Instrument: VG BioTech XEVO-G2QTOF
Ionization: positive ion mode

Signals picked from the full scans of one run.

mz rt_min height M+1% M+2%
689.158 2.81 1.9e2 - -
726.224 2.81 1.6e2 - -
151.037 2.81 1.3e2 - -
121.065 2.82 6.0e2 - -
164.071 2.82 5.5e2 - -
137.059 2.82 5.1e2 - -
207.137 2.82 3.2e2 - -
207.096 2.82 1.4e2 - -
171.992 2.82 1.2e2 - -
447.113 2.84 6.2e2 - -
140.071 2.84 2.9e2 - -
182.082 2.84 2.8e2 - -
458.245 2.84 2.7e2 - -
181.081 2.84 2.6e2 - -
153.093 2.84 1.5e2 - -
675.189 2.84 1.4e2 - -
110.019 2.88 3.1e2 - -
130.966 2.88 2.3e2 - -
141.092 2.88 2.1e2 - -
694.190 2.88 2.1e2 - -
307.128 2.88 1.3e2 - -
487.129 2.89 2.7e2 - -
142.086 2.89 2.6e2 - -
185.119 2.89 2.4e2 - -
191.075 2.89 2.0e2 - -
224.129 2.89 2.0e2 - -
128.949 2.89 2.0e2 - -
213.112 2.89 1.2e2 - -
693.172 2.91 2.5e2 - -
448.122 2.91 1.6e2 - -
139.077 2.91 1.4e2 - -
356.228 2.92 2.9e2 - -
303.052 2.92 1.7e2 - -
227.164 2.92 1.5e2 - -
514.191 2.94 6.8e2 - -
692.199 2.94 4.5e2 - -
492.227 2.94 3.6e2 - -
628.146 2.94 3.6e2 - -
612.174 2.94 3.1e2 - -
812.179 2.94 1.9e2 - -
414.236 2.94 1.7e2 - -
125.096 2.94 1.5e2 - -
223.132 2.95 5.1e2 - -
349.127 2.95 3.5e2 - -
800.168 2.95 1.8e2 - -
167.106 2.95 1.8e2 - -
264.145 2.97 5.3e2 - -
165.092 2.98 4.9e2 - -
705.170 2.98 2.1e2 - -
319.128 2.98 1.3e2 - -
387.200 3.01 5.4e2 - -
158.963 3.01 5.0e2 - -
265.150 3.01 3.2e2 - -
139.040 3.01 2.8e2 - -
624.265 3.01 1.4e2 - -
389.123 3.01 1.3e2 - -
113.965 3.01 1.3e2 - -
225.150 3.02 6.5e2 - -
471.121 3.02 5.1e2 - -
930.207 3.02 4.5e2 - -
222.076 3.02 4.1e2 - -
179.035 3.02 2.6e2 - -
153.091 3.02 2.5e2 - -
505.181 3.02 1.9e2 - -
111.019 3.02 1.9e2 - -
366.211 3.02 1.7e2 - -
171.102 3.02 1.6e2 - -
130.158 3.03 5.5e2 - -
346.129 3.03 2.8e2 - -
156.100 3.03 1.9e2 - -
197.084 3.03 1.7e2 - -
450.279 3.03 1.5e2 - -
501.144 3.03 1.4e2 - -
339.101 3.04 6.2e2 - -
443.233 3.04 5.3e2 42 -
301.035 3.04 4.1e2 - -
153.128 3.04 3.1e2 - -
144.081 3.04 2.9e2 - -
207.142 3.04 2.3e2 - -
523.180 3.04 1.7e2 - -
177.060 3.04 1.6e2 - -
183.096 3.04 1.4e2 - -
691.201 3.06 4.1e2 - -
723.213 3.06 1.2e2 - -
404.193 3.08 1.6e2 - -
193.146 3.08 1.5e2 - -
401.158 3.09 3.1e2 - -
705.205 3.09 2.5e2 - -
179.030 3.09 1.6e2 - -
531.158 3.09 1.6e2 - -
181.051 3.14 5.3e2 - -
197.117 3.14 4.0e2 - -
761.237 3.14 2.1e2 - -
141.957 3.14 2.0e2 - -
380.231 3.14 1.5e2 - -
295.121 3.14 1.4e2 - -
586.250 3.15 6.2e2 38 -
295.106 3.15 2.9e2 - -
393.146 3.15 1.9e2 - -
596.160 3.15 1.7e2 - -
